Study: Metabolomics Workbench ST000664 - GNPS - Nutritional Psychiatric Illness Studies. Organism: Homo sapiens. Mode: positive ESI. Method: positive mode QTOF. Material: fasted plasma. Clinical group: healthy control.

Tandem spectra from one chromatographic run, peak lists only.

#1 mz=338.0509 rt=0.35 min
mz: [71.0380, 73.0341, 88.0646, 90.0630, 105.0912, 124.0412, 141.0694, 143.0608, 177.0432, 179.0404, 194.0658, 196.0693, 230.0435, 232.0455, 283.0500, 285.0454]
y: [16, 3, 16, 5, 5, 3, 1, 1, 93, 100, 1, 3, 2, 10, 4, 12]

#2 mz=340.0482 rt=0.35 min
mz: [71.0385, 73.0356, 73.0466, 88.0639, 90.0615, 105.0899, 124.0381, 126.0392, 141.0672, 143.0664, 177.0428, 179.0402, 181.0368, 196.0651, 232.0446, 234.0395, 285.0482, 287.0423]
y: [15, 6, 1, 13, 10, 3, 1, 1, 2, 1, 33, 100, 28, 6, 4, 6, 4, 10]

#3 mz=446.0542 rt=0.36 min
mz: [71.0383, 88.0656, 105.0891, 177.0439, 179.0400, 181.0375, 196.0663, 230.0468, 232.0433, 234.0388, 283.0491, 285.0461, 287.0443, 338.0540, 339.0446, 340.0468, 342.0443, 391.0418, 391.0632, 393.0572, 444.0487, 446.0481]
y: [5, 8, 3, 55, 100, 17, 5, 8, 15, 8, 17, 63, 37, 39, 7, 43, 8, 3, 5, 7, 5, 10]

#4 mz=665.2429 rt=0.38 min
mz: [112.8985, 254.8553, 299.1400, 315.0989, 315.1314, 333.1035, 336.9090, 360.9614, 443.1423, 461.1488, 500.8704, 511.1909, 529.1854, 529.2162, 569.1824, 605.1957, 605.2291, 627.2244, 629.2292, 647.2292, 648.2471, 665.2426]
y: [8, 10, 7, 30, 42, 26, 11, 9, 26, 13, 10, 10, 13, 28, 16, 8, 24, 33, 37, 33, 18, 100]

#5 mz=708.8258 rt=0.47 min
mz: [136.9422, 176.8795, 218.9398, 218.9520, 234.9173, 310.8452, 316.9211, 332.8135, 332.8955, 354.8802, 356.8544, 414.8962, 430.8713, 446.9041, 511.9530, 512.7934, 512.8723, 512.9173, 528.8604, 610.8508, 610.8899, 626.8178]
y: [27, 4, 8, 6, 56, 1, 58, 2, 64, 2, 2, 45, 14, 3, 3, 12, 73, 12, 19, 100, 2, 2]

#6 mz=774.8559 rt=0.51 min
mz: [218.9353, 234.9199, 316.9237, 320.9129, 332.8852, 388.2225, 392.9698, 398.9488, 425.1446, 496.9147, 578.8903, 592.8860, 594.8792, 616.7998, 616.8226, 676.8228, 714.7017, 714.7375, 714.8017, 744.7886]
y: [29, 31, 33, 16, 8, 4, 4, 13, 4, 100, 5, 5, 21, 5, 11, 38, 6, 46, 41, 6]

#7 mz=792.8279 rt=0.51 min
mz: [105.0724, 147.0613, 176.8747, 368.8518, 387.1812, 388.1827, 389.1792, 405.2101, 406.2122, 425.1242, 425.1454, 454.8346, 536.8070, 596.8497, 732.7474]
y: [3, 8, 31, 6, 50, 37, 43, 25, 6, 15, 19, 27, 7, 100, 51]

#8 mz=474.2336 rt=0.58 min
mz: [59.0624, 60.0640, 88.0767, 105.0700, 267.1146, 279.2363, 287.2170, 297.2411, 376.2522, 387.1633, 387.1994, 403.3202, 414.0388, 414.2053, 421.3246, 421.3412, 429.1899, 432.2109, 439.3309]
y: [45, 7, 32, 4, 3, 5, 2, 2, 5, 7, 2, 10, 3, 100, 3, 3, 8, 7, 7]

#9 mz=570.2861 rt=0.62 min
mz: [114.9536, 116.9672, 134.9787, 152.9887, 177.1174, 195.0361, 371.2045, 376.2540, 398.2384, 535.3692, 535.4160, 570.2885]
y: [1, 10, 2, 2, 1, 95, 1, 4, 1, 1, 1, 100]

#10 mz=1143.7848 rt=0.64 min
mz: [376.2596, 393.2864, 751.5109, 768.5367, 1143.7896]
y: [57, 100, 28, 80, 17]

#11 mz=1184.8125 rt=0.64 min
mz: [376.2594, 434.3114, 809.5602, 1184.8180]
y: [2, 100, 34, 12]

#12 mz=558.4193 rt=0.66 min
mz: [57.0381, 59.0513, 99.0803, 115.0725, 117.0927, 157.1252, 175.1341, 182.1936, 215.1702, 233.1767, 251.1796, 291.2132, 309.2378, 349.2457, 349.2641, 414.2086, 454.1666, 541.3940, 558.4177]
y: [1, 4, 1, 1, 6, 1, 10, 2, 1, 5, 1, 5, 1, 1, 2, 1, 2, 45, 100]

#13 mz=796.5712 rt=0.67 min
mz: [376.2593, 409.1570, 421.3161, 796.5676]
y: [40, 1, 100, 10]

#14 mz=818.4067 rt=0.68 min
mz: [105.0709, 119.0860, 135.0806, 267.1190, 281.1429, 295.1184, 376.2618, 387.1809, 397.2015, 404.2076, 415.2115, 432.2366, 453.1786, 783.3806, 818.4073]
y: [2, 13, 3, 2, 5, 3, 2, 26, 2, 16, 100, 53, 2, 2, 22]

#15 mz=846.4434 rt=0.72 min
mz: [119.0855, 135.0800, 281.1384, 295.1193, 397.2020, 415.2109, 432.2369, 846.4388]
y: [10, 2, 5, 1, 2, 100, 48, 23]

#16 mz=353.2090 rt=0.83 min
mz: [59.0631, 119.0479, 146.8726, 148.8880, 221.1161, 232.9156, 232.9825, 233.9837, 247.0353, 250.9925, 270.9497, 274.9686, 291.0216, 293.0038, 297.1433, 309.0381, 311.0161, 312.0180, 317.2387, 335.2673, 336.2619, 353.2083]
y: [2, 1, 4, 6, 1, 3, 18, 1, 1, 6, 1, 1, 1, 16, 1, 1, 3, 1, 1, 1, 1, 100]

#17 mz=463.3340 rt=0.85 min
mz: [59.0628, 281.0517, 302.1855, 313.2162, 329.2444, 331.2294, 342.0238, 349.2400, 363.2477, 376.2576, 385.3106, 399.3256, 402.9761, 403.2184, 407.0956, 409.3077, 417.3690, 427.2144, 427.3187, 445.3307, 446.2216, 463.3354]
y: [38, 4, 4, 3, 5, 3, 3, 6, 3, 24, 4, 4, 3, 4, 4, 7, 3, 6, 15, 23, 3, 100]

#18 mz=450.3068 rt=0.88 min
mz: [59.0628, 119.0855, 155.0674, 260.9882, 337.0244, 338.0201, 349.1004, 391.1620, 392.2571, 393.0910, 394.0880, 405.1449, 409.1740, 414.3354, 415.3111, 432.3557, 432.8897, 433.1528, 433.2002, 433.3046, 433.3284, 450.3036]
y: [9, 4, 4, 6, 3, 6, 3, 7, 4, 8, 24, 8, 10, 4, 5, 3, 6, 24, 3, 4, 4, 100]

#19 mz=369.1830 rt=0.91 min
mz: [55.0554, 57.0742, 83.0489, 93.0717, 175.0155, 185.0008, 193.0903, 227.0496, 257.0500, 257.0619, 313.1195, 351.2910, 369.1805]
y: [4, 4, 6, 4, 7, 2, 4, 7, 1, 9, 100, 11, 44]

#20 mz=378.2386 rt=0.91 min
mz: [98.9743, 193.0971, 256.9654, 257.9669, 275.9871, 279.0954, 294.1811, 295.1926, 333.2431, 333.2804, 361.2839, 378.2356]
y: [1, 2, 34, 7, 5, 10, 13, 8, 11, 8, 11, 100]

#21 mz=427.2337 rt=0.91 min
mz: [59.0631, 133.0878, 232.9879, 289.9349, 324.3229, 391.3237, 410.2142, 410.3047, 427.2354]
y: [36, 1, 3, 1, 9, 4, 5, 6, 100]

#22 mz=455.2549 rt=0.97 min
mz: [59.0631, 232.9763, 239.1748, 337.2097, 401.3245, 401.9949, 420.3048, 455.2561]
y: [19, 3, 4, 3, 7, 7, 10, 100]

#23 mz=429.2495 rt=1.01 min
mz: [59.0631, 163.1462, 268.2622, 282.0444, 309.0480, 368.9998, 369.1864, 383.3372, 411.3178, 412.2216, 412.3234, 429.2495]
y: [35, 1, 30, 13, 3, 11, 9, 5, 21, 6, 8, 100]

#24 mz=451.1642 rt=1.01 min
mz: [83.0507, 119.0861, 165.0324, 175.0138, 275.0593, 313.1219, 331.1318, 377.0811, 377.1018, 387.1827, 387.1946, 390.9750, 395.1006, 398.3131, 408.9044, 408.9857, 415.3322, 415.3546, 433.1524, 433.3337, 434.1826, 451.1624]
y: [4, 9, 9, 12, 3, 6, 22, 6, 3, 8, 8, 5, 36, 3, 6, 4, 4, 5, 7, 8, 21, 100]

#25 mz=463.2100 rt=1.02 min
mz: [59.0622, 298.9580, 298.9739, 329.2576, 342.9809, 376.2487, 463.2128]
y: [21, 2, 1, 1, 1, 1, 100]

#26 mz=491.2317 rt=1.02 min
mz: [59.0620, 71.0844, 195.0302, 267.2105, 285.2521, 313.2090, 377.2610, 392.2649, 409.1513, 431.1879, 431.2392, 437.3305, 455.3643, 473.3703, 491.2307]
y: [20, 2, 1, 1, 3, 1, 3, 3, 2, 4, 3, 5, 4, 3, 100]

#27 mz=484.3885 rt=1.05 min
mz: [125.0986, 133.0873, 161.1376, 263.2276, 265.1517, 279.2368, 307.2545, 309.1899, 319.2248, 333.2794, 385.3480, 389.3417, 395.3353, 403.3562, 405.3465, 413.3418, 421.3546, 421.3765, 431.3502, 449.3591, 467.3676, 484.3843]
y: [4, 4, 4, 4, 5, 8, 5, 4, 7, 6, 4, 5, 11, 64, 4, 37, 4, 4, 100, 70, 99, 74]

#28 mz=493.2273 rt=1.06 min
mz: [59.0622, 116.9667, 175.1480, 184.0740, 185.0806, 195.0337, 234.1540, 251.0370, 252.0510, 363.1655, 363.1870, 364.1762, 420.2373, 420.2814, 433.0160, 457.3650, 476.3034, 491.7272, 493.2258]
y: [43, 4, 9, 11, 2, 49, 5, 8, 8, 3, 9, 6, 21, 3, 14, 11, 14, 15, 100]

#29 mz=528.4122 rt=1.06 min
mz: [133.0854, 141.1721, 177.1059, 217.1914, 221.1361, 223.1756, 229.2135, 279.2274, 281.2439, 297.2416, 329.2105, 365.2562, 379.3076, 439.3621, 457.3635, 471.1216, 472.1329, 475.3619, 475.3800, 493.3802, 511.3861, 528.4069]
y: [4, 2, 4, 3, 2, 2, 2, 5, 4, 3, 3, 2, 2, 4, 5, 3, 3, 2, 2, 20, 45, 100]

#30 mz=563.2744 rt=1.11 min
mz: [59.0628, 195.0366, 502.9791, 503.2419, 503.3023, 561.4930, 563.2731]
y: [11, 1, 1, 1, 10, 2, 100]

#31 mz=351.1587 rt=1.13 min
mz: [133.0266, 149.0218, 193.0631, 221.0917, 231.0820, 232.9839, 233.0600, 259.0726, 277.0858, 319.2234, 351.1584]
y: [3, 12, 100, 7, 7, 5, 25, 31, 74, 21, 27]

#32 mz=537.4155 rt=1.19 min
mz: [105.0694, 133.0637, 195.0351, 259.0596, 281.0509, 371.2530, 372.9487, 389.3391, 394.0928, 399.3043, 400.1893, 405.3018, 406.3084, 450.1473, 465.3692, 484.3831, 501.3853, 502.3904, 519.4023, 520.2418, 520.3975, 537.4113]
y: [16, 9, 12, 20, 15, 9, 11, 26, 17, 20, 13, 9, 8, 23, 8, 15, 47, 26, 86, 100, 23, 70]

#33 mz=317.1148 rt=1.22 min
mz: [98.9749, 196.9292, 256.9629, 264.2337, 274.9750, 282.2450, 300.2665, 300.2828, 317.1178]
y: [5, 6, 45, 5, 13, 8, 13, 3, 100]

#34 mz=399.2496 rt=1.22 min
mz: [55.0553, 57.0719, 83.0871, 85.0310, 101.0982, 125.0032, 143.0104, 199.0711, 225.0897, 243.0939, 256.9615, 299.1639, 317.1196, 338.9484, 338.9760, 339.2155, 381.3161, 399.2478]
y: [2, 2, 2, 1, 3, 1, 3, 18, 1, 1, 1, 32, 2, 1, 3, 2, 1, 100]

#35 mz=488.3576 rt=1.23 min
mz: [57.0690, 89.0583, 121.0688, 133.0847, 147.0801, 165.0951, 177.1149, 209.1186, 221.1423, 233.1820, 277.2092, 277.2187, 321.2354, 359.2047, 471.3275, 488.3625]
y: [2, 4, 2, 3, 2, 6, 2, 5, 1, 11, 3, 3, 1, 28, 58, 100]

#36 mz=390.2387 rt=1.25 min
mz: [57.0712, 116.9676, 117.9717, 195.0365, 196.0393, 301.9941, 306.1830, 307.1703, 313.2254, 331.0516, 349.0783, 372.0646, 372.2287, 373.1891, 373.3142, 390.2393]
y: [9, 8, 4, 17, 11, 2, 32, 3, 6, 6, 2, 12, 3, 2, 3, 100]

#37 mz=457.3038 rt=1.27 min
mz: [59.0619, 216.9480, 232.9901, 234.9589, 296.2920, 314.9885, 336.8934, 337.1953, 337.2129, 345.9373, 396.9850, 399.2482, 439.3576, 457.3020]
y: [26, 6, 1, 1, 2, 9, 4, 1, 4, 7, 10, 5, 1, 100]

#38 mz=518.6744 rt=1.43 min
mz: [104.1090, 125.0061, 146.9787, 184.0729, 258.1159, 297.2250, 313.2760, 319.1915, 337.2737, 366.2888, 455.1882, 459.2457, 464.3566, 473.2001, 483.3345, 483.3766, 487.7645, 500.3357, 500.3604, 500.3823, 501.3895, 502.3270]
y: [25, 13, 12, 100, 17, 10, 28, 19, 21, 11, 91, 49, 14, 34, 33, 20, 42, 25, 14, 19, 13, 10]

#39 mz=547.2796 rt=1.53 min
mz: [59.0625, 89.0610, 119.0880, 124.9993, 133.0867, 178.1160, 184.0735, 185.0774, 209.1161, 248.2073, 291.2297, 292.2367, 318.2477, 336.2618, 383.1418, 404.2367, 427.0081, 487.0340, 529.3494, 529.3959, 530.3756, 547.2790]
y: [18, 2, 2, 2, 2, 2, 47, 10, 2, 2, 5, 6, 2, 2, 3, 6, 4, 3, 13, 2, 32, 100]

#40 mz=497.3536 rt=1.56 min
mz: [86.0966, 124.9992, 184.0727, 185.0759, 314.2806, 479.3312, 495.7467]
y: [3, 5, 100, 30, 1, 8, 1]

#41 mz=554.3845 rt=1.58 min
mz: [125.0016, 184.0726, 279.2332, 313.2768, 413.2685, 478.3286, 483.3934, 496.3410, 501.3909, 519.4016, 537.4105, 554.3896]
y: [1, 48, 2, 1, 1, 5, 2, 100, 4, 6, 6, 14]

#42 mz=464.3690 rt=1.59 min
mz: [131.0847, 135.0768, 145.1016, 149.1000, 153.0909, 163.1492, 167.1050, 187.1488, 205.1585, 223.0506, 223.1687, 335.0471, 335.1706, 383.3249, 387.3227, 391.1066, 401.3387, 411.3262, 429.3381, 447.1699, 447.3456, 464.3702]
y: [4, 5, 4, 4, 5, 14, 6, 12, 24, 5, 77, 6, 5, 7, 4, 10, 4, 37, 39, 100, 76, 74]

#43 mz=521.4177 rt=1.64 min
mz: [86.0983, 104.1075, 105.1122, 125.0002, 184.0731, 185.0758, 338.2827, 391.3550, 461.2446, 462.2606, 485.3994, 503.3313, 503.4067, 504.2430, 519.6750, 521.4188]
y: [5, 25, 7, 7, 100, 25, 4, 4, 7, 16, 4, 48, 22, 4, 3, 73]

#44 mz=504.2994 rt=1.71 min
mz: [363.2875, 445.2766]
y: [100, 13]

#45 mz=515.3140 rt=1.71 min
mz: [86.0990, 104.1081, 162.9466, 184.0747, 281.2429, 286.9407, 295.1992, 313.2791, 346.0080, 419.1747, 419.2590, 431.1835, 431.1970, 449.1823, 475.2133, 476.7769, 478.2588, 478.3263, 485.7752, 497.3745, 513.6590, 515.3120]
y: [3, 13, 4, 2, 2, 1, 1, 4, 1, 4, 3, 3, 2, 3, 1, 1, 4, 15, 6, 1, 1, 100]

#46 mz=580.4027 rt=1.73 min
mz: [104.1078, 125.0004, 184.0733, 477.2300, 478.3088, 496.3513, 504.3410, 520.3167, 522.3551, 545.4244, 563.4147]
y: [5, 2, 58, 2, 2, 2, 3, 6, 100, 2, 2]

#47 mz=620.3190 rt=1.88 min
mz: [104.1085, 162.9436, 184.0739, 321.2089, 426.3588, 445.2043, 457.2008, 475.2137, 501.2313, 504.2769, 560.3002, 560.3785, 620.3232]
y: [4, 1, 4, 3, 5, 3, 3, 1, 3, 8, 12, 1, 100]

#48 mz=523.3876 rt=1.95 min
mz: [86.0980, 104.1082, 105.1113, 124.9996, 184.0737, 185.0769, 340.2915, 446.2758, 505.3474, 521.6849]
y: [4, 22, 7, 6, 100, 27, 5, 3, 49, 4]

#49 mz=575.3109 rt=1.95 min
mz: [59.0629, 95.0908, 139.1159, 185.1176, 279.2354, 294.9985, 305.2424, 427.3689, 435.3513, 445.3630, 447.3413, 461.3545, 515.1122, 515.2192, 517.3846, 521.4231, 523.5225, 539.4443, 543.3994, 557.3717, 557.4542, 575.3120]
y: [13, 1, 1, 2, 4, 1, 1, 1, 1, 2, 1, 1, 1, 3, 1, 2, 1, 1, 1, 2, 10, 100]

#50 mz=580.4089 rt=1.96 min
mz: [104.1075, 184.0734, 504.3452, 522.3539, 580.4026]
y: [2, 12, 5, 100, 13]

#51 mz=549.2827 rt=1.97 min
mz: [59.0626, 104.1087, 183.0434, 184.0732, 185.0754, 195.0350, 229.0066, 355.2841, 435.1777, 493.2314, 531.4465, 549.2841]
y: [18, 1, 1, 3, 1, 2, 1, 1, 3, 1, 1, 100]

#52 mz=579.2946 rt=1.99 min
mz: [59.0625, 147.1271, 195.0371, 259.0159, 355.2108, 385.2299, 385.2896, 415.1899, 435.1770, 441.3743, 458.2104, 465.1759, 480.3266, 519.0761, 519.1661, 519.2160, 519.2359, 519.2590, 519.2726, 521.3229, 561.4814, 579.2949]
y: [10, 1, 1, 1, 4, 2, 3, 2, 4, 2, 6, 5, 3, 1, 1, 1, 4, 1, 3, 2, 7, 100]

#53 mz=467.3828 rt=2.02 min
mz: [59.0629, 254.2449, 255.2509, 266.2025, 273.0132, 273.2631, 279.2413, 280.2373, 305.2518, 320.2234, 368.3388, 404.3560, 404.3743, 409.3675, 409.3815, 414.3463, 430.9939, 432.3631, 449.0372, 449.3483, 450.3698, 467.3875]
y: [47, 3, 6, 2, 3, 3, 2, 3, 2, 2, 3, 9, 3, 2, 14, 14, 2, 22, 4, 2, 20, 100]

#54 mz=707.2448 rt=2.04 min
mz: [217.0174, 232.9819, 319.1963, 324.9050, 342.9149, 366.9573, 427.0134, 427.0353, 445.0401, 457.1347, 457.1530, 457.1755, 510.3357, 513.2054, 513.2157, 513.3657, 532.3554, 533.3361, 603.1895, 617.4075, 647.2856, 707.2465]
y: [10, 3, 2, 2, 6, 3, 45, 5, 3, 8, 37, 8, 4, 14, 14, 10, 3, 19, 4, 5, 12, 100]

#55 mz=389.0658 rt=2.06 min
mz: [116.9683, 134.9781, 152.9904, 195.0361, 329.0049, 371.0568, 389.0661]
y: [29, 4, 1, 100, 2, 17, 6]

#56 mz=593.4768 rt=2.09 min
mz: [104.1064, 195.0434, 277.2182, 279.2314, 280.2341, 389.3403, 401.3460, 403.3622, 417.3388, 421.3723, 435.3426, 461.3650, 462.3685, 474.2676, 533.3423, 534.2747, 539.4425, 557.4609, 558.4601, 575.4658, 576.4639, 593.4700]
y: [6, 11, 10, 17, 10, 10, 6, 10, 6, 6, 6, 9, 9, 6, 22, 6, 10, 30, 77, 58, 28, 100]

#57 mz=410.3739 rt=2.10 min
mz: [59.0628, 71.0872, 115.0742, 131.0876, 149.0234, 151.0710, 165.0890, 167.0350, 169.1840, 177.0992, 178.0988, 192.1130, 261.1489, 276.2013, 279.1526, 294.2157, 308.2364, 322.2473, 352.3271, 375.3250, 393.2256, 410.3725]
y: [54, 1, 2, 1, 16, 1, 3, 3, 2, 1, 1, 2, 3, 1, 4, 3, 4, 2, 4, 1, 4, 100]

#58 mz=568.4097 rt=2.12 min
mz: [104.1074, 184.0727, 327.2900, 374.3021, 492.3450, 510.3532, 568.4060]
y: [3, 15, 1, 1, 6, 100, 10]

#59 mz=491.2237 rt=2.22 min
mz: [147.0178, 149.0266, 177.0173, 228.9968, 317.0986, 322.0312, 322.0461, 323.0337, 377.0773, 377.1088, 378.0888, 378.1099, 379.0750, 379.1014, 434.1576, 435.1500, 435.1615, 435.1793, 491.2180]
y: [22, 9, 2, 11, 5, 24, 5, 32, 9, 12, 38, 6, 9, 52, 3, 12, 38, 6, 100]

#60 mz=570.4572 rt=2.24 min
mz: [89.0604, 133.0871, 177.1109, 184.0743, 195.0326, 371.2274, 376.3199, 385.2131, 428.9769, 455.1378, 456.1343, 456.1735, 497.3437, 511.2012, 511.2751, 512.2020, 512.3625, 517.4745, 535.4088, 535.4476, 553.4233, 570.4523]
y: [3, 5, 3, 1, 1, 21, 7, 1, 1, 12, 2, 1, 2, 28, 5, 7, 6, 2, 1, 3, 6, 100]
